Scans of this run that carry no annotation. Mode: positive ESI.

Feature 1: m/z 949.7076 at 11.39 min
653.4778  6 / 654.4836  4 / 784.4833  9 / 947.6992  3
949.7117  100

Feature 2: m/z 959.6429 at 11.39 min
200.1201  4 / 226.9523  4 / 957.1583  5 / 959.6385  100

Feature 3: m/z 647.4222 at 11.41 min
563.4202  5 / 587.4686  7 / 645.4934  9 / 647.4218  100

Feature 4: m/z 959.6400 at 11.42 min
823.5425  4 / 939.6234  4 / 957.6574  4 / 959.6406  100

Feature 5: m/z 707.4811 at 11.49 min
325.2112  3 / 639.4966  100 / 640.5023  52 / 641.5068  10

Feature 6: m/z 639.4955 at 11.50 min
283.2652  3 / 639.4975  100

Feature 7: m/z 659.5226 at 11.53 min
321.2383  10 / 322.2452  4 / 339.2865  3 / 377.2680  4
657.3911  2 / 657.5807  2 / 659.5233  100

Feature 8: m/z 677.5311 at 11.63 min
293.2051  13 / 295.2192  5 / 321.2444  6 / 383.3140  7
419.2783  7 / 421.2911  6 / 447.3084  6 / 587.4616  13
589.4787  7 / 675.5171  100 / 677.5328  91

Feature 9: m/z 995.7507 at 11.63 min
381.2599  4 / 699.5275  1 / 700.5226  2 / 715.5140  3
995.7523  100

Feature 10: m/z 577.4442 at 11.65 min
109.1029  4 / 127.1097  12 / 183.1761  6 / 211.2064  4
355.2851  21 / 356.2920  6 / 377.2666  9 / 383.3166  28
384.3183  6 / 405.2961  10 / 411.3468  20 / 412.3517  5
433.3303  10 / 434.3323  7 / 439.3731  5 / 575.3832  6
575.4257  7 / 577.4443  100

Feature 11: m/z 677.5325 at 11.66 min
293.2075  7 / 383.3166  6 / 419.2791  9 / 420.2755  5
421.2929  5 / 613.4839  11 / 675.5190  52 / 677.5322  100

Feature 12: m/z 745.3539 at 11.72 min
433.3243  6 / 439.3668  5 / 461.3625  7 / 577.4442  100
578.4512  28 / 579.4462  10 / 600.5023  8 / 601.5083  8
677.5207  5

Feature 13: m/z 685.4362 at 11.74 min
685.4363  100

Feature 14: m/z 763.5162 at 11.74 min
97.0733  4 / 101.0703  100 / 102.0739  6 / 120.9653  5
164.0056  20 / 439.2201  5 / 599.5019  8 / 600.5165  5
621.4924  20 / 622.4856  7 / 719.4623  12

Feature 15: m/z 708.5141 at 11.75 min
383.1407  3 / 439.2039  9 / 495.2673  72 / 496.2683  25
551.3287  89 / 552.3328  30 / 553.3291  6 / 577.4478  5
607.3896  100 / 608.3952  50 / 609.3919  6 / 663.4548  84
664.4583  48 / 665.4606  10 / 705.4646  7 / 705.7928  3
708.5130  4

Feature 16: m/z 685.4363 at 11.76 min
685.4365  100

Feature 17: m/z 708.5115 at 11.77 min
439.2032  12 / 495.2667  70 / 496.2698  20 / 551.3295  87
552.3342  38 / 553.3375  5 / 577.4455  6 / 607.3901  100
608.3946  41 / 609.3949  8 / 663.4542  84 / 664.4561  46
665.4626  13

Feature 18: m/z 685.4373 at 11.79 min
685.4370  100

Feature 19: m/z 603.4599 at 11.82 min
155.1430  3 / 299.2185  11 / 300.2260  3 / 321.2057  9
327.2498  3 / 353.2729  3 / 355.2841  6 / 409.3347  6
410.3401  3 / 431.3124  4 / 493.4262  12 / 494.4270  3
515.4103  7 / 603.4597  100

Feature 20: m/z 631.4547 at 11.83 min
90.9763  7 / 563.4648  100 / 564.4681  45 / 565.4700  6
629.4737  16

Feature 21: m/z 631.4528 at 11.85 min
90.9762  9 / 563.4627  100 / 564.4682  35 / 565.4711  3
629.4779  18

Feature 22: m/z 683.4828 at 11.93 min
90.9751  4 / 615.4954  100 / 616.4991  36 / 617.5049  9

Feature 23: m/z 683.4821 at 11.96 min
90.9756  7 / 615.4961  100 / 616.4993  44 / 617.5023  8

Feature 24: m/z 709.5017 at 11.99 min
607.3912  4 / 641.5116  100 / 642.5184  56 / 643.5228  13
663.4504  5 / 705.7972  5 / 706.1323  10 / 706.4724  5
707.4736  3

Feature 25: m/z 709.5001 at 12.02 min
641.5110  100 / 642.5151  43 / 643.5193  10 / 705.8035  8
706.1320  11 / 706.4748  8

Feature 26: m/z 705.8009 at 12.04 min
607.4006  4 / 641.5098  100 / 642.5145  36 / 690.1240  5
690.4631  10 / 702.5526  5 / 703.5435  14 / 705.8005  62

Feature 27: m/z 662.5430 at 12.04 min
183.1696  12 / 411.3535  9 / 439.3766  65 / 440.3803  20
461.3207  6 / 461.3604  32 / 462.3626  13 / 495.2568  8
662.5457  100

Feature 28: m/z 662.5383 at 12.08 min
183.1729  15 / 411.3456  8 / 439.3782  71 / 440.3842  22
461.3620  52 / 462.3662  8 / 662.5386  100

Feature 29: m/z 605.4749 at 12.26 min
127.1102  7 / 183.1729  6 / 383.3162  34 / 384.3211  5
405.2945  19 / 406.2974  5 / 411.3477  4 / 412.3510  5
439.3786  17 / 440.3842  8 / 461.3716  4 / 603.4100  5
605.4761  100

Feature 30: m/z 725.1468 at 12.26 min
661.5387  9 / 685.4361  28 / 686.4392  11 / 687.4456  5
709.4755  5 / 710.1431  6 / 725.1488  100

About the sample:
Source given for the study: food metagenome
Acquired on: maXis
Preparation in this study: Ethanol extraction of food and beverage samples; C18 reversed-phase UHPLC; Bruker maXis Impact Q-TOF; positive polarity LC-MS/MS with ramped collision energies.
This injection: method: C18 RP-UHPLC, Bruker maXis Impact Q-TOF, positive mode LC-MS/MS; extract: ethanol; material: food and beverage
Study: Global Foodomics dataset 3500
Tags: food
